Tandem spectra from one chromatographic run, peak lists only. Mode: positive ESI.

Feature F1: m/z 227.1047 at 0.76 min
m/z intensidade
227.1041 999
163.9483 130
117.9730 129
188.9796 80
84.0817 79
124.9849 68
161.0635 64
164.0314 64
205.0876 64
112.9716 63
115.0514 63
163.0288 61
139.0528 57
141.9560 54
186.9530 54
125.9599 52
204.9519 52
184.9697 46
118.9682 43
174.9880 41
181.9522 41
208.0611 41

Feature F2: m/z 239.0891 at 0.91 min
m/z intensidade
239.0909 999
173.0310 97
214.9280 91
169.9060 87
118.9686 60
155.9009 43
223.8421 43

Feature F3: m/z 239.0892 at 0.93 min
m/z intensidade
239.0894 999
192.0772 135
211.9413 115
152.9220 108
89.0604 99
193.9272 99
132.0556 95
95.0865 89
211.1474 85
219.9355 82
186.9328 79
205.1308 43

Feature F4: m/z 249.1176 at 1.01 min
m/z intensidade
249.1167 999
161.0609 249
145.0173 166
225.0728 161
163.0302 112
157.0662 110
207.0551 92
174.0730 90
119.0059 85
81.0439 83
233.0748 83
98.9751 81
176.9763 69
189.0418 40
133.0154 34

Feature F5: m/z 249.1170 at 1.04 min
m/z intensidade
249.1166 999
227.1048 312
161.0677 187
131.0046 166
163.0243 166
228.1056 166
139.0658 158
205.0883 133
202.9626 129
205.0185 125
233.0676 125
181.0380 54

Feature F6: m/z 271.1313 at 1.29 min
m/z intensidade
271.1306 999
265.0369 177
229.9783 174
181.0397 138
189.9975 134
195.0549 124
221.8850 124
251.0750 118
221.0753 115
177.0392 105
174.0669 98
142.9968 95
269.2214 88
205.0076 82
145.0105 72
163.0247 46

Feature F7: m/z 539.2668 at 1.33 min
m/z intensidade
539.2698 999
481.2576 108
451.2152 41
495.2481 39
457.1039 35
371.8778 33
294.8389 32
464.2228 32
339.2203 32
163.0000 31
537.5049 31
267.8418 28
372.9034 28
426.2516 28
322.7868 26
481.7805 26
417.2183 25
225.0577 24
373.0627 23
408.2032 23
481.2944 23
535.1646 23
220.9885 21
507.4974 21
501.2852 20
253.9869 19
254.8929 19
309.1549 19
335.0215 19
358.0293 18
359.0659 18
510.6872 18
206.0784 17
482.1174 17
483.2576 17
511.1304 15

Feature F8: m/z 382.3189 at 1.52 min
m/z intensidade
183.1487 999
156.1395 186
331.2137 106
184.1525 91
79.0508 65
315.0118 51
293.7129 47
231.0170 46
369.3844 45
89.0576 44
249.8683 44
311.1876 44
191.1067 42
127.0903 41
211.1275 39
328.9005 38
334.1803 38
189.1294 37
251.8378 37
358.8338 37
252.1564 36
248.1185 35
201.0684 33
330.8558 33
81.0692 32
197.0433 32
357.8411 32
359.1397 32
97.0665 31
175.0905 31
190.0804 31
319.1129 31
326.8743 31
337.1692 31
205.1264 30
240.8539 30

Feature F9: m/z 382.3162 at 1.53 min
m/z intensidade
183.1500 999
156.1365 680
261.1501 120
313.2042 113
267.8951 91
331.2129 89
200.1797 84
315.3462 84
294.1300 82
179.1779 80
205.1274 80
159.0087 75
127.9889 73
334.8542 73
139.9904 71
241.0497 71
252.0816 71
321.1989 71
335.1617 71
247.0311 69
325.8644 69
336.1648 64
359.1482 64
245.2303 62
151.9918 60
193.0303 60
167.0171 58
201.0926 58
311.7460 55
329.1927 55
146.9814 49
269.0870 49
334.7249 49
354.0336 49
355.1726 47
357.8503 47

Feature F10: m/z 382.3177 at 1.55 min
m/z intensidade
183.1474 999
156.1350 467
184.1539 185
331.2178 181
313.2097 151
377.3472 101
248.1133 90
316.8258 82
334.8741 80
144.9924 78
127.9863 74
189.0106 72
255.1022 72
205.1304 69
332.2277 67
272.0256 65
292.0418 63
331.1297 61
175.0953 59
340.3740 59
312.1949 55
367.2390 53
293.0558 46
200.0249 42
314.1402 32
310.3233 29
359.1730 29
215.1773 27

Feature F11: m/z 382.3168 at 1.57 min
m/z intensidade
183.1488 999
156.1374 300
184.1563 110
331.2184 103
270.0902 83
175.0210 71
286.1187 71
332.2237 67
83.0503 61
291.8662 61
137.0786 59
133.0872 57
285.1813 57
336.1698 57
229.9344 56
241.1158 56
282.0895 54
332.8572 54
333.8067 54
292.0710 51
185.9967 47
349.2252 44
275.2718 42
197.9724 40
235.0702 40
241.8545 40
335.1821 40
321.2141 37
355.1861 34
375.2265 34
367.0816 29
183.8239 27
200.1313 27
335.7939 24

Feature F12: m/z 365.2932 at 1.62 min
m/z intensidade
183.1497 999
156.1359 292
100.0759 171
315.8882 127
153.0343 106
276.8846 98
300.8956 98
90.0635 96
323.9669 96
262.0637 93
152.9789 88
288.9002 88
227.0960 85
243.9059 85
213.1130 83
247.0891 78
326.9371 78
116.9300 72
184.1520 70
145.0970 67
223.9991 67
206.1679 60
323.8751 60
267.0293 57
339.2157 54
281.1190 49
162.1265 47
363.1437 44

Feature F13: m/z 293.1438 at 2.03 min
m/z intensidade
293.1426 999
113.0367 166
259.1325 154
148.0564 150
133.0652 142
234.0693 142
229.8659 138
174.9843 126
214.9372 126
89.0602 122
133.9673 122
181.0545 122
135.1161 118
263.8945 118
111.0425 106
174.8997 106
233.0682 102
246.0436 102
243.9274 97
270.8442 97
207.0552 93
137.0137 89
287.8730 85
260.9219 53

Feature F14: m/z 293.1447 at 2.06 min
m/z intensidade
293.1464 999
161.0672 251
163.0276 224
181.9863 160
207.0556 160
130.0607 143
127.0744 139
251.0928 139
283.1892 139
147.9091 136
229.0195 136
181.0395 133
270.9875 133
165.1226 129
151.9840 126
277.0974 102
248.0783 99
102.9702 92
225.0650 92
191.0571 88
148.9901 82
163.1446 82
198.0463 82
252.0814 48

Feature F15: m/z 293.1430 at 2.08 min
m/z intensidade
293.1415 999
251.0774 326
141.0733 284
233.9059 124
183.0775 118
161.0146 115
249.0676 115
181.0437 112
237.0053 112
179.9200 105
161.0630 102
277.0865 89
116.9643 86
151.0175 80
189.0386 80
193.0083 80
246.9672 77
199.0268 70
250.9788 70
206.9779 61
278.1082 45

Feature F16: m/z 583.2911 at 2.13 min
m/z intensidade
583.2947 999
525.2883 171
526.2935 54
525.2454 54
508.2813 31
371.8972 30
400.8708 28
429.9037 28
503.5439 28
205.0514 28
240.9517 23
496.2485 23
383.0695 21
483.9950 19
226.0451 17
336.0519 17
527.3153 17
414.8353 17
528.3041 17
581.6106 17
567.2832 16
481.2663 15
339.2254 15
363.1650 14
276.8793 13
154.0702 12
235.1266 12

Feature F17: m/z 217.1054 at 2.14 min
m/z intensidade
217.1053 999
85.1026 123
151.9341 105
186.9663 95
120.0289 82
194.9422 75
84.9551 72
176.9779 70
212.9501 70
198.1767 65
115.0384 51
173.0823 51

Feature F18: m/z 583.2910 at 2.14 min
m/z intensidade
583.2930 999
525.2875 163
526.2877 32
163.0340 26
149.0219 25
84.0504 24
345.0378 21
401.9592 21
193.9932 20
554.2330 20
89.0468 20
237.1194 20
531.0637 19
536.3883 18
244.8722 18
91.0691 16
414.4884 16
498.7788 15
480.4679 14
258.8264 14
194.9871 13
457.4350 13
561.0627 12
323.0612 12
535.8445 12
581.2714 12
273.8806 11
454.0574 11
493.6689 11
282.8348 11
390.1875 11
521.2634 11
527.3074 11
294.8434 10
381.7935 10
433.2010 10

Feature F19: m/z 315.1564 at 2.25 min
m/z intensidade
315.1550 999
89.0582 114
163.0273 114
145.0157 112
233.0654 112
277.0980 94
179.0220 84
249.1145 80
263.9106 80
110.0573 78
220.0602 76
183.0803 74
219.0893 74
225.0648 74
181.0399 72
126.0397 70
227.9167 70
239.1536 70
271.0523 70
291.8661 68
147.0780 66
254.1543 66
293.1464 66
180.0824 64
207.0457 64
159.0425 62
166.0895 60
195.9924 60
245.1087 60
175.9739 58
131.0850 56
177.1104 56
285.1146 56
313.2247 56
169.0257 52
91.9803 50

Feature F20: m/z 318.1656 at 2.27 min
m/z intensidade
318.1641 999
133.0842 292
89.0581 94
90.0634 67
316.1715 55
195.9092 39
316.6628 31
84.0430 28
281.0333 28
142.0871 28
268.8867 28
299.0719 27
187.0081 25
282.0966 25
129.0604 23
155.0662 23
177.1076 23
163.0317 22
205.0522 21
149.0568 20
80.0557 20
225.0619 20
265.8845 19
164.1042 19
264.0457 19
87.0435 18
239.0310 18
125.0591 17
149.0378 17
267.1884 17
253.1326 16
235.0342 15
207.0539 14
301.0374 14
170.0838 14

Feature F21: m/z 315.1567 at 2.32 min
m/z intensidade
315.1582 999
207.0515 508
233.0720 407
89.0577 329
145.0167 260
251.0857 231
181.0372 182
139.0535 165
84.0835 147
293.1447 141
80.0530 139
177.1148 136
189.1140 130
124.0822 127
277.0950 127
102.0674 124
143.0078 124
196.0899 124
174.0714 121
148.0561 115
213.0129 115
183.0728 110
229.0670 110
192.0071 104
262.1250 104
81.0441 101
125.0381 101
235.1127 101
115.0727 98
286.1619 98
235.2750 95
103.0405 92
127.0457 92
300.9311 92
161.0798 90
163.0216 81

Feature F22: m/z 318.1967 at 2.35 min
m/z intensidade
89.0587 999
133.0853 631
177.1124 295
102.0674 282
124.0800 155
80.0541 132
90.0628 105
175.0915 60
146.0948 58
134.0917 56
239.1533 55
107.0721 47
164.1056 47
155.0977 36
87.0406 33
135.0993 29
102.0450 27
111.0778 26
296.1774 24
233.0757 24
179.0615 23
283.1735 23
316.6625 22
200.0789 22
270.0372 21

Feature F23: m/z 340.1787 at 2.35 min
m/z intensidade
340.1780 999
89.0587 98
133.0855 63
338.1703 62
177.1100 24
124.0791 20
337.6730 15
163.0266 11
146.0986 11
220.0988 11
284.1828 11
155.0940 10
188.1002 10
125.0890 9
149.0068 9
102.0673 9
144.0752 9
202.0939 9
145.0804 8
80.0530 8
182.0696 8
250.0376 8
181.0409 7
249.1284 7
263.1095 7
285.9005 7
281.0871 7
107.0675 7
316.1562 7

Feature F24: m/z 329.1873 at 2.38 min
m/z intensidade
89.0579 999
133.0838 742
177.1117 673
144.0757 512
124.0779 141
283.1733 124
286.0201 111
134.0363 100
117.0581 89
118.0666 89
99.0275 87
221.1314 87
319.6701 87
174.0884 83
259.1156 83
178.1160 78
327.2545 78
144.9620 76
197.1300 76
306.0812 76
152.9820 74
217.0860 74
112.0893 70
166.0900 67
262.9625 67
252.0661 65
286.2740 65
134.0864 63
169.0604 61
199.0969 59
210.0003 59
297.1095 59
123.0900 54
287.1130 54
302.8668 52
281.9157 50

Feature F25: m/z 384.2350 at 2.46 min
m/z intensidade
89.0589 999
133.0851 915
124.0805 271
80.0546 202
102.0668 199
177.1115 193
155.0990 133
111.0734 90
87.0425 80
146.0940 66
107.0690 48
382.1967 46
221.1370 42
90.0627 41
144.0776 39
381.6997 37
164.1007 34
134.0889 33
166.0913 29
168.1091 29
117.0904 26
131.0689 26
283.1753 20

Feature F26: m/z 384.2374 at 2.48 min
m/z intensidade
89.0589 999
133.0852 913
177.1120 270
102.0673 265
146.0930 170
80.0540 166
124.0814 130
87.0452 110
155.0971 98
221.1366 63
107.0679 63
142.0905 52
164.1032 48
178.1116 43
188.1045 36
283.1760 34
382.1609 32
327.2004 27
111.0722 26
123.0782 25
90.0623 23
175.0912 21

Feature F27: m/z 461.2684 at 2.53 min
m/z intensidade
89.0590 999
133.0852 626
177.1114 348
144.0772 310
166.0887 210
221.1365 101
283.1734 98
134.0887 86
102.0672 85
87.0419 83
107.0690 61
210.1192 61
155.0961 60
146.0920 54
175.0967 51
124.0799 49
188.1027 41
459.2880 40
91.0645 38
168.1095 36
80.0554 35
142.0912 34
90.0633 32
243.1182 31
199.1263 30
193.0648 28
219.1234 25
309.1846 25
239.1397 24
458.2430 23
265.1653 23
423.0369 23
440.1307 22

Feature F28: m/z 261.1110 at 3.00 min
m/z intensidade
261.1121 999
214.2191 99
120.0642 94
136.0956 94
242.2172 88
88.0778 86
138.9927 86
188.1640 69
199.1748 69
178.1350 55

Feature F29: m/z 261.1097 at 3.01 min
m/z intensidade
88.0771 999
188.0498 599
207.1079 557
197.1762 514
214.2126 471
259.1031 471
155.9776 414
83.0501 357
259.0042 300

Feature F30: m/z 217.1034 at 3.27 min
m/z intensidade
217.1002 999
81.0673 108
155.1426 108
169.0553 104
156.1469 97
199.1641 97
95.0812 78
83.0842 60

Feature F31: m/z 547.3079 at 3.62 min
m/z intensidade
547.3087 999
545.3641 328
119.0864 51
504.3318 49
247.1700 44
95.0837 41
149.0979 41
171.1352 41
143.0851 36
184.1617 35
160.1131 33
263.2075 30
325.2040 25
174.1421 25
307.2031 24
323.2648 24
374.3102 24
363.1250 24
173.1551 23
148.1223 23
374.9495 23
195.0339 22
305.2050 22
188.1105 21
227.2165 21
264.1208 20
517.3620 20
205.1996 19
144.0943 18
217.1029 18
223.0879 18
360.2945 18
81.0359 18
316.1308 18
107.0835 17
121.0655 17

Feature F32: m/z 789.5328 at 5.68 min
m/z intensidade
789.5322 999
310.2814 32
309.2783 31
427.3557 15
367.3350 14
121.1020 12
786.5848 10
607.4218 9
89.0580 8
311.2834 7
507.2803 7
787.5234 6
133.0858 6
487.3796 6
547.4059 6
283.2663 5
221.1403 5
159.1144 5

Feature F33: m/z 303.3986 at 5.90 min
m/z intensidade
81.0674 999
131.1422 401
133.1570 379
79.0894 348
91.0954 326
82.0731 317
97.1044 306
93.1086 298
119.1339 225
95.1251 213
145.1637 199
109.1503 191
159.1800 180
136.1790 163
81.1039 160
137.1512 157
109.1092 152
135.1730 143
138.1665 143
161.1967 140
85.1025 132
121.1561 115
95.0877 104
83.0831 101
106.1178 98
107.0965 98
162.2032 98
124.1330 95
147.1791 95
224.0381 95
173.1983 90
122.1570 84
120.1164 81
176.2266 81
201.2332 81
215.2730 73

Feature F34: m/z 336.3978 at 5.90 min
m/z intensidade
336.3973 999
224.2245 713
150.1557 111
195.1736 100
225.2288 73
152.1715 62
194.1638 54
95.1250 17
136.1687 15

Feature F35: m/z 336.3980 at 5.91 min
m/z intensidade
336.3980 999
224.2248 557
195.1733 64
225.2293 63
194.1642 61
150.1563 54
152.1731 32

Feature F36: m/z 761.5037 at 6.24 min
m/z intensidade
761.5029 999
759.4883 95
703.4939 44
451.2141 36
311.2949 31
312.2983 26
533.2960 18
464.2852 18
313.3012 11
704.4995 11
477.2230 11
589.3602 10
757.5458 9
393.2128 9
145.0998 9
758.5574 8
121.0988 7
119.0863 6
161.1340 6
465.2828 5
227.2032 5
171.1419 5

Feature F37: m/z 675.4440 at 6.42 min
m/z intensidade
227.2004 999
171.1375 902
673.4490 315
675.4455 226
228.2036 66
172.1421 27

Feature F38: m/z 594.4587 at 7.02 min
m/z intensidade
311.2945 999
312.2982 160
594.4549 115
255.2329 69
227.1993 60
81.0688 48
549.4389 21

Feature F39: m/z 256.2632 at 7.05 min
m/z intensidade
256.2666 999
131.1025 103
212.2398 99

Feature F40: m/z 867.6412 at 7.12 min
m/z intensidade
227.2006 999
199.1692 272
255.2320 261
228.2042 119
256.2344 43
359.2768 21
200.1723 20

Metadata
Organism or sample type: Homo sapiens
Mass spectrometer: maXis
Study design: Fecal swab extracts from American Gut participants were profiled by untargeted LC-MS/MS. The design compares people who eat more than 30 types of plants per week with those who eat fewer than 10.
This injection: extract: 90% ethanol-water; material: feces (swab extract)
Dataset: AMG Veg 500 09222016
